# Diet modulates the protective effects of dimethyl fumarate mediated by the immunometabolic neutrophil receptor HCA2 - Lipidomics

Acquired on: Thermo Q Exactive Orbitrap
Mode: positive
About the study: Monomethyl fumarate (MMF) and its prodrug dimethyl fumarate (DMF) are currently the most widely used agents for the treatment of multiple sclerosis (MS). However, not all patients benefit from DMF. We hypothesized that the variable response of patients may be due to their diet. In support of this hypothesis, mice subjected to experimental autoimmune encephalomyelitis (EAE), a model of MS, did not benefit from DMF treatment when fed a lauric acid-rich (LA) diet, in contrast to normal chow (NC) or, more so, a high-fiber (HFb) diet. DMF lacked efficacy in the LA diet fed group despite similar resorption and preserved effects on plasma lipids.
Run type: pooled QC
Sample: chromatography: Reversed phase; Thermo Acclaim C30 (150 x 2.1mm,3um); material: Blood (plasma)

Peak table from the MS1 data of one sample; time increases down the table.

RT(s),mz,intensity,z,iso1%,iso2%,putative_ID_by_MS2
527,2369.1764,1.8e7,1,52,-,
527,2345.6829,1.6e7,1,146,-,
531,782.5685,5.9e9,1,49,13,
531,1564.1291,7.2e8,1,98,51,
531,786.5778,2.4e7,1,16,-,
531,1524.1202,1.9e7,1,78,44,
531,2347.6935,1.7e7,-,-,-,
535,1590.1430,2.6e8,1,106,53,
535,570.5456,4.0e7,1,37,9,
538,808.5826,2.1e9,1,52,15,
538,1616.1580,5.9e7,1,100,57,
538,830.5647,2.6e7,1,49,-,
538,820.5797,1.6e7,-,-,-,
541,1540.1271,1.9e8,1,97,-,
541,1567.1437,1.8e8,-,-,-,
541,805.6193,1.6e7,-,-,-,
544,758.5688,8.1e9,1,47,13,C42H81NO8P+
544,2274.6917,5.1e7,1,77,30,
544,2299.6929,1.4e7,1,66,46,
547,1516.1296,1.8e9,1,95,47,
547,1543.5886,7.0e7,-,-,-,
547,758.6262,4.1e7,1,41,10,
547,1538.1086,3.0e7,1,125,-,
547,1545.5987,1.4e7,-,-,-,
547,2295.6710,1.3e7,-,-,-,
551,1542.1438,6.8e8,1,90,45,
551,780.5496,1.1e8,1,49,-,C42H80NO8P [M+Na]+
551,1557.6007,2.0e7,-,-,-,
551,1556.0923,2.0e7,1,139,58,
551,1569.6043,1.8e7,1,54,-,
551,1551.6200,1.7e7,1,57,52,
551,790.5710,1.7e7,1,59,-,C46H81NO7P+
551,1538.6103,1.4e7,2,264,-,
555,784.5834,3.0e9,1,50,13,
555,1568.1587,2.0e8,1,89,44,
555,1564.1256,4.0e7,1,107,-,
555,740.5223,2.8e7,1,46,-,C41H75NO8P+
555,1564.6274,1.8e7,2,246,-,
555,1956.4165,1.5e7,1,95,40,
555,1499.0832,1.5e7,1,74,-,
555,599.5015,1.4e7,-,-,-,
559,806.5656,8.3e7,1,50,-,
559,1524.0985,1.7e7,1,91,49,
559,1591.1463,1.7e7,-,-,-,
559,784.5249,1.4e7,-,-,-,
562,820.5831,4.6e7,1,49,15,C47H82NO8P [M+H]+
562,766.5374,3.6e7,1,41,11,C43H77NO8P+
562,577.5185,1.4e7,-,-,-,C37H69O4+
562,625.5182,1.2e7,1,46,-,
566,720.5541,1.5e7,1,40,-,C39H79NO8P+
569,775.5944,4.3e7,1,50,11,
572,753.6133,1.7e9,1,45,11,
572,1561.1892,1.6e8,1,91,54,
572,752.6074,1.1e8,-,-,-,
572,1506.2178,8.9e7,1,84,41,
572,792.5889,6.7e7,1,51,16,PC O-38:6; C46H82NO7P [M+H]+
572,1511.1738,3.9e7,1,88,43,
572,830.5653,2.7e7,1,54,-,
572,716.5218,1.6e7,1,52,13,C39H75NO8P+
572,1536.1810,1.3e7,-,-,-,
576,808.5838,1.7e9,1,51,29,
576,627.5340,3.2e8,1,45,11,
576,1592.1604,1.4e8,1,99,62,
576,904.5897,1.4e8,1,52,16,
576,1537.1892,1.2e8,1,95,47,
576,1616.1598,7.7e7,1,95,76,
576,887.5631,4.8e7,1,54,21,
576,1671.1390,3.3e7,1,101,53,
576,1695.1384,3.2e7,-,-,-,
576,1640.1665,2.9e7,1,87,88,
576,1697.1485,2.2e7,1,42,21,
576,1791.1455,2.2e7,1,99,61,
576,1774.1189,2.2e7,1,103,47,
580,746.5696,1.0e8,1,44,12,C41H80NO8P [M+H]+
580,818.6034,4.1e7,1,55,-,PC O-40:7; C48H84NO7P [M+H]+
580,742.5379,1.4e7,1,43,12,C41H77NO8P+
583,834.5990,3.8e8,1,53,16,C48H85NO8P+
583,766.5744,1.3e8,1,49,-,C44H81NO7P+
583,748.5276,1.9e7,1,51,-,
586,856.5821,1.4e7,1,58,-,
586,692.5586,1.3e7,1,42,12,C38H79NO7P+
590,796.5848,2.1e8,1,51,-,C45H83NO8P+
593,807.6368,6.8e7,1,50,12,
593,603.5347,4.7e7,1,41,10,C39H72O5 [M+H-H2O]+
593,832.5822,2.6e7,1,55,-,C46H84NO8P [M+Na]+
593,822.5995,1.9e7,1,54,17,C47H85NO8P+
593,818.5660,1.9e7,1,46,-,C45H82NNaO8P+
593,880.5908,1.6e7,1,54,19,
597,1325.9007,1.3e7,1,95,-,
600,663.4543,5.3e8,1,46,11,
600,1342.9279,1.6e8,1,92,45,
600,607.3910,9.0e7,1,42,10,
600,680.4801,8.3e7,1,46,12,
600,685.4353,6.6e7,1,48,12,
600,1347.8818,3.9e7,1,93,42,
600,551.3284,3.0e7,1,36,7,
600,495.2657,1.6e7,1,30,-,
600,718.5750,1.4e7,1,43,10,C40H80NO7P [M+H]+
600,766.5387,1.3e7,1,47,-,C43H77NO8P+
606,768.5912,3.2e8,1,51,13,C44H83NO7P+
606,742.5750,4.3e7,1,48,-,C42H80NO7P [M+H]+
606,790.5718,3.7e7,1,52,-,
606,794.5684,3.4e7,1,46,-,C45H80NO8P [M+H]+
609,772.5858,3.6e8,1,48,12,C43H82NO8P [M+H]+
609,794.6049,2.9e8,1,51,13,C46H84NO7P [M+H]+
609,798.5991,3.9e7,1,51,14,C45H85NO8P+
609,816.5868,2.8e7,1,52,-,
609,724.5280,2.1e7,1,45,-,C41H75NO7P+
613,784.5854,9.2e8,1,49,-,
613,1556.1659,1.5e7,1,97,47,
613,1578.1834,1.5e7,1,105,57,
617,1618.1760,4.7e7,1,96,63,
621,834.6006,1.9e9,1,53,17,C48H85NO8P+
621,856.5812,7.0e7,1,56,19,
621,1668.1922,6.3e7,1,105,59,
621,860.6151,3.1e7,1,55,24,
621,1644.1931,2.1e7,1,108,59,
624,734.5697,7.3e8,1,45,11,
624,731.6066,1.1e8,1,47,11,SM 36:1;O2; C41H83N2O6P [M+H]+
624,744.5900,9.9e7,1,44,12,
624,1568.1616,4.7e7,1,97,-,
624,756.5512,2.9e7,1,38,-,
624,820.6205,1.4e7,1,54,-,PC O-40:6; C48H86NO7P [M+H]+
624,1590.1427,1.3e7,1,103,-,
628,1594.1769,7.7e7,1,89,-,
628,1494.1464,6.3e7,1,86,46,
628,771.6079,1.9e7,-,-,-,
628,627.5347,1.6e7,1,46,-,
628,1616.1592,1.3e7,1,92,-,
635,760.5856,5.5e9,1,47,12,C42H82NO8P [M+H]+
635,1520.1630,6.8e8,1,93,45,
635,1542.1433,4.6e7,1,96,65,
635,2280.7421,1.9e7,-,-,-,
635,2302.2224,1.6e7,2,206,-,
635,2301.7224,1.3e7,-,-,-,
639,1546.1769,1.5e8,1,91,47,
639,782.5657,8.6e7,1,45,-,C42H82NNaO8P+
642,789.6085,3.1e7,1,17,-,
646,1570.1776,1.9e8,1,101,55,
646,684.2036,1.6e7,1,71,-,
649,810.6011,5.9e9,1,51,15,C46H84NO8P [M+H]+
649,1620.1940,6.0e8,1,102,56,
649,836.6142,9.8e7,1,56,17,
649,794.6054,1.8e7,1,54,-,PC O-38:5; C46H84NO7P [M+H]+
649,1646.2067,1.6e7,1,94,47,
649,2431.7898,1.4e7,1,50,34,
656,832.5806,9.7e7,1,53,-,C46H84NO8P [M+Na]+
656,1642.1740,4.2e7,1,122,73,
656,1642.6770,1.3e7,1,87,-,
659,1618.1749,1.4e7,1,97,-,
662,1596.1911,1.9e8,1,91,64,
662,629.5503,3.7e7,1,39,-,
662,814.6160,3.2e7,-,-,-,
662,809.6528,1.6e7,-,-,-,
662,2393.2756,1.4e7,-,-,-,
665,786.5259,4.7e7,1,56,16,
665,786.5414,3.4e7,1,50,21,
665,1546.1789,2.5e7,1,100,54,
665,1675.1686,1.7e7,1,105,54,
669,786.6016,7.3e9,1,49,13,C44H85NO8P+
669,1572.1948,1.1e9,1,97,49,
669,2357.7883,2.0e7,-,-,-,
669,2358.2849,1.5e7,2,320,-,
672,2379.7697,1.6e7,2,154,-,
675,1594.6758,1.9e7,1,70,-,
678,768.5556,6.7e7,1,46,12,
678,1594.1756,5.6e7,1,117,-,
678,1554.1472,4.3e7,1,95,52,
678,627.5344,2.5e7,1,43,-,
681,798.5995,1.3e7,1,44,-,
685,808.5817,1.3e8,1,52,-,
689,876.5696,1.7e7,1,55,14,
689,848.6161,1.5e7,1,55,15,C49H86NO8P [M+H]+
695,796.6212,5.0e7,1,52,13,
695,824.6141,1.5e7,1,51,-,
698,744.5545,4.7e7,1,45,11,
698,822.6364,3.2e7,1,54,-,PC O-40:5; C48H88NO7P [M+H]+
698,862.6312,2.3e7,1,54,-,C50H88NO8P [M+H]+
698,603.5347,2.2e7,1,41,-,C39H72O5 [M+H-H2O]+
702,836.6158,1.0e9,1,54,17,
702,858.5973,7.0e7,1,56,17,
702,1622.2079,1.7e7,1,92,-,
702,1598.2099,1.4e7,1,86,47,
702,744.5901,1.4e7,1,42,-,
705,812.6171,1.3e9,1,52,14,C46H87NO8P+
705,774.6014,1.0e8,1,48,13,
705,1648.2234,5.4e7,1,95,53,
705,1624.2245,3.8e7,1,97,51,
705,820.6208,2.5e7,1,57,-,PC O-40:6; C48H86NO7P [M+H]+
705,1670.2066,2.0e7,1,108,-,
705,1646.2052,1.8e7,1,116,-,
709,834.5981,8.4e7,1,51,-,C46H86NNaO8P+
709,776.5594,2.2e7,1,48,15,
715,720.5909,6.1e7,1,44,11,C40H83NO7P+
715,794.6067,2.2e7,1,51,-,PC O-38:5; C46H84NO7P [M+H]+
715,902.5859,1.4e7,1,51,17,
721,746.6070,1.3e8,1,47,12,
721,824.6163,6.2e7,1,53,15,C47H86NO8P [M+H]+
724,768.5888,2.0e7,1,46,-,
734,778.5761,1.5e7,1,49,13,C45H81NO7P+
738,665.5124,1.5e7,1,46,10,
741,822.5976,3.0e7,1,50,-,C45H86NNaO8P+
741,818.6026,1.5e7,1,53,-,
744,800.6171,2.1e8,1,50,13,C45H86NO8P [M+H]+
744,838.6307,1.6e8,1,54,16,
744,796.6224,1.0e8,1,50,14,
744,1482.9043,5.0e7,1,85,40,
744,752.5592,2.9e7,1,49,12,
744,1499.9308,2.4e7,1,79,39,
744,860.6130,2.2e7,1,54,-,
744,1504.8857,1.9e7,1,84,38,
748,812.6165,6.6e8,1,51,-,C46H87NO8P+
751,834.5973,9.9e7,1,52,-,
751,758.2222,7.4e7,1,72,61,
751,605.4750,1.7e7,1,38,9,C35H66O6 [M+Na]+
751,600.5196,1.4e7,-,-,-,TG 32:0; C35H66O6 [M+NH4]+
757,785.6538,4.7e7,1,50,13,SM 40:2;O2; C45H89N2O6P [M+H]+
760,784.5835,3.5e7,1,47,-,
760,1456.8891,2.9e7,1,80,39,
760,1478.8705,1.4e7,1,80,38,
763,762.6016,2.4e8,1,47,12,C42H85NO8P+
763,759.6383,3.2e7,1,45,12,C43H88N2O6P+
767,772.6223,3.7e7,1,49,12,C44H87NO7P+
770,810.5974,1.6e8,-,-,-,
770,1550.2082,1.5e7,1,106,57,
774,788.6171,3.0e9,1,49,13,C44H86NO8P [M+H]+
774,1576.2253,2.2e8,1,97,49,
774,1598.2064,7.2e7,1,99,54,
774,1598.7089,1.5e7,1,92,27,
774,1204.4029,1.5e7,2,145,-,
777,811.6666,2.3e8,1,52,14,C47H92N2O6P+
781,811.6023,7.9e7,-,-,-,
781,833.6496,2.1e7,1,56,16,C47H91N2O6P [M+Na]+
786,878.5857,2.3e7,1,52,14,
797,814.6325,1.5e8,1,51,15,C46H88NO8P [M+H]+
797,785.6554,4.1e7,1,50,13,C45H90N2O6P+
797,836.6143,3.6e7,1,53,-,
797,838.6312,3.6e7,1,50,22,
797,807.6361,1.3e7,1,50,11,C45H89N2NaO6P+
800,610.5405,3.9e7,1,40,8,
831,799.6708,3.0e7,1,51,14,C46H92N2O6P+
831,1470.9077,1.4e7,1,80,38,
854,802.6333,2.4e7,1,50,13,C45H89NO8P+
856,832.2414,2.5e7,1,81,69,
865,548.5037,2.7e8,1,39,8,
865,475.4143,5.8e7,1,35,6,
865,553.4579,4.4e7,1,38,8,
865,419.3514,2.7e7,1,30,5,C27H47O3+
871,799.6684,2.3e7,1,48,13,C46H92N2O6P+
874,617.5112,3.4e7,1,42,9,
877,643.5259,2.7e7,1,44,10,
880,633.5055,1.0e8,1,40,9,C37H70NaO6+
880,628.5507,9.7e7,1,41,9,TG 34:0; C37H70O6 [M+NH4]+
880,1244.0227,4.4e7,1,77,35,
880,1254.0431,1.6e7,-,-,-,
886,824.6504,3.7e7,1,52,19,C48H91NO7P+
886,903.6525,1.3e7,1,55,14,
889,813.6843,1.1e9,1,52,15,
889,835.6641,2.0e8,1,53,15,C47H93N2NaO6P+
889,1648.3411,5.0e7,1,113,59,
889,1484.9183,2.9e7,1,75,33,
889,1626.3601,2.7e7,1,114,57,
893,1501.9449,1.4e7,1,81,39,
897,772.2738,1.5e7,1,73,61,
899,790.6322,4.7e7,1,50,13,PC 36:0; C44H88NO8P [M+H]+
899,816.6472,4.6e7,1,49,15,C46H90NO8P [M+H]+
905,787.6700,2.0e8,1,50,14,
905,809.6510,5.8e7,1,49,13,
908,800.6528,1.6e7,1,51,13,C46H90NO7P [M+H]+
912,832.6637,3.3e7,1,55,16,
912,792.6720,1.6e7,1,55,15,
925,806.6493,2.5e7,1,52,15,
931,813.6863,4.9e7,1,53,-,C47H93N2O6P [M+H]+
931,835.6672,1.4e7,1,52,28,C47H93N2NaO6P+
936,647.4604,1.9e7,1,47,11,
960,801.6856,9.5e7,1,51,14,
960,823.6661,2.9e7,1,51,14,
965,846.2928,1.7e7,1,81,72,
973,820.6625,1.3e7,1,52,16,
980,656.5810,4.4e8,1,43,11,TG 36:0; C39H74O6 [M+NH4]+
980,661.5355,2.0e8,1,44,10,C39H74NaO6+
980,1300.0836,2.0e8,1,87,39,
980,439.3766,1.1e8,1,30,5,C27H51O4+
980,1295.1287,3.0e7,1,88,38,C78H152NO12+
980,677.5091,1.7e7,1,39,13,
982,467.4081,1.3e7,1,34,6,C29H55O4+
989,630.6184,1.8e7,1,47,10,Cer 42:2;O2; C42H81NO3 [M+H-H2O]+
992,670.6105,2.9e7,1,47,12,
1001,644.5948,1.4e7,1,46,10,
1004,815.7007,2.5e8,1,52,15,
1004,837.6810,8.1e7,1,52,15,
1014,834.6797,2.5e7,1,54,16,
1042,658.6127,1.4e7,1,44,11,
1055,684.6132,6.9e8,1,46,11,TG 38:0; C41H78O6 [M+NH4]+
1055,1356.1482,2.3e8,1,93,45,
1055,689.5675,2.3e8,1,46,11,C41H78NaO6+
1055,467.4085,1.9e8,1,32,6,C29H55O4+
1055,439.3772,6.4e7,1,29,4,
1055,1351.1931,6.0e7,1,94,43,
1055,705.5413,1.6e7,1,47,13,
1058,493.4242,1.8e7,1,32,-,C31H57O4+
1060,710.6281,8.9e7,1,49,13,TG 40:1; C43H80O6 [M+NH4]+
1060,715.5834,4.2e7,1,49,12,C43H80O6 [M+Na]+
1060,1382.1630,3.9e7,1,94,47,
1060,495.4403,1.7e7,1,35,7,
1060,521.4557,1.3e7,1,38,-,C33H62O5 [M+H-H2O]+
1069,736.6453,6.7e7,1,51,13,
1069,741.5998,5.9e7,1,51,13,
1069,519.4407,1.8e7,1,36,-,
1077,672.6271,4.0e7,1,47,11,
1077,632.6346,2.7e7,1,46,11,Cer 42:1;O2; C42H83NO3 [M+H-H2O]+
1101,817.6107,4.9e7,1,60,17,
1101,795.6298,2.5e7,1,61,19,
1103,812.6561,3.0e7,1,61,18,
1112,971.7100,1.4e7,1,69,25,
1113,966.7545,2.2e7,1,65,25,C63H96O6 [M+NH4]+
1118,712.6446,7.1e8,1,48,12,
1118,738.6597,4.8e8,1,52,13,
1118,495.4400,2.1e8,1,35,6,
1118,717.5992,1.6e8,1,47,12,
1118,521.4558,1.5e8,1,36,-,
1118,1412.2105,1.3e8,1,96,47,
1118,1438.2256,1.2e8,1,98,50,
1118,743.6145,1.1e8,1,48,14,
1118,467.4088,8.4e7,1,31,6,
1118,439.3774,5.6e7,1,30,6,
1118,1407.2555,4.8e7,1,106,50,
1118,1433.2705,4.2e7,1,95,54,
1121,1464.2412,2.8e7,1,96,51,
1127,764.6755,1.1e8,1,51,14,
1129,942.7542,6.6e7,1,68,24,C61H96O6 [M+NH4]+
1129,769.6304,5.3e7,1,52,15,
1132,992.7696,5.9e7,1,74,26,TG 62:14; C65H98O6 [M+NH4]+
1132,947.7092,2.9e7,1,68,24,
1132,997.7246,2.6e7,1,73,27,
1132,790.6911,2.4e7,1,54,17,
1132,795.6465,1.4e7,1,54,14,C49H88O6 [M+Na]+
1137,816.7080,1.2e8,1,57,17,
1137,821.6624,7.3e7,1,58,17,
1149,968.7701,1.6e8,1,69,25,
1149,918.7546,1.0e8,1,64,-,
1149,973.7244,6.9e7,1,69,25,
1155,923.7092,4.6e7,1,66,24,
1155,892.7393,2.2e7,1,65,-,TG 54:8; C57H94O6 [M+NH4]+
1155,873.6939,1.9e7,1,58,-,
1163,894.7541,2.7e8,1,63,-,
1163,899.7088,7.5e7,1,60,21,C57H96NaO6+
1163,842.7224,2.5e7,1,58,-,TG 50:5; C53H92O6 [M+NH4]+
1163,1876.4578,1.7e7,1,135,87,
1165,944.7698,9.4e8,1,67,24,C61H98O6 [M+NH4]+
1165,949.7237,1.9e8,1,68,23,
1165,816.7065,1.9e7,1,53,-,TG 48:4; C51H90O6 [M+NH4]+
1165,623.5024,1.7e7,1,48,-,
1165,965.6971,1.4e7,1,67,32,
1168,1698.3805,1.7e7,1,108,-,
1171,766.6912,6.7e8,1,53,15,TG 44:1; C47H88O6 [M+NH4]+
1171,771.6459,1.2e8,1,54,15,C47H88O6 [M+Na]+
1171,495.4401,1.1e8,1,35,6,
1171,549.4870,9.8e7,1,38,-,C35H66O5 [M+H-H2O]+
1171,521.4559,8.8e7,1,36,-,C33H62O5 [M+H-H2O]+
1171,467.4088,8.4e7,1,35,7,C29H55O4+
1171,868.7380,7.8e7,1,59,-,
1171,1494.2883,7.8e7,1,95,55,
1171,994.7845,7.1e7,1,72,-,C65H104NO6+
1171,1489.3334,3.7e7,1,110,59,
1171,1520.3037,3.5e7,1,116,62,
1171,1515.3488,2.1e7,1,111,62,
1174,740.6759,6.0e8,1,50,13,
1174,745.6307,1.2e8,1,50,14,
1174,523.4716,1.1e8,1,37,7,
1174,1468.2727,5.9e7,1,104,52,
1174,1463.3174,2.9e7,1,98,51,
1174,493.4245,1.4e7,1,37,-,C31H57O4+
1176,1546.3192,2.0e7,1,106,60,
1179,920.7697,7.5e8,1,65,22,TG 56:8; C59H98O6 [M+NH4]+
1179,818.7225,3.7e8,1,57,18,
1179,792.7067,2.7e8,1,55,15,
1179,823.6773,6.5e7,1,54,17,
1179,797.6618,4.8e7,1,54,17,
1179,519.4402,2.6e7,1,41,-,
1179,575.5028,2.0e7,-,-,-,C37H67O4+
1181,970.7849,3.5e8,1,70,-,C63H104NO6+
1181,925.7239,1.0e8,1,69,22,
1181,975.7396,5.3e7,1,67,-,
1184,844.7385,2.7e8,1,61,19,TG 50:4; C53H94O6 [M+NH4]+
1184,849.6935,5.6e7,1,59,18,
1184,547.4714,2.1e7,1,33,-,C35H64O5 [M+H-H2O]+
1187,875.7095,8.3e7,1,60,20,
1187,573.4871,2.3e7,1,42,-,
1192,896.7706,1.8e9,1,62,21,
1192,901.7243,2.2e8,1,62,-,
1192,599.5029,1.2e8,1,45,-,
1192,1780.4586,4.7e7,1,125,83,
1192,879.7441,4.1e7,1,67,20,
1192,1775.5043,3.1e7,1,125,77,
1192,1754.4426,1.5e7,1,120,-,
1195,996.7999,4.3e7,1,75,-,C65H106NO6+
1195,1022.8166,1.6e7,1,86,-,C67H108NO6+
1198,946.7853,1.0e9,1,68,-,
1198,870.7548,4.6e8,1,59,-,TG 52:5; C55H96O6 [M+NH4]+
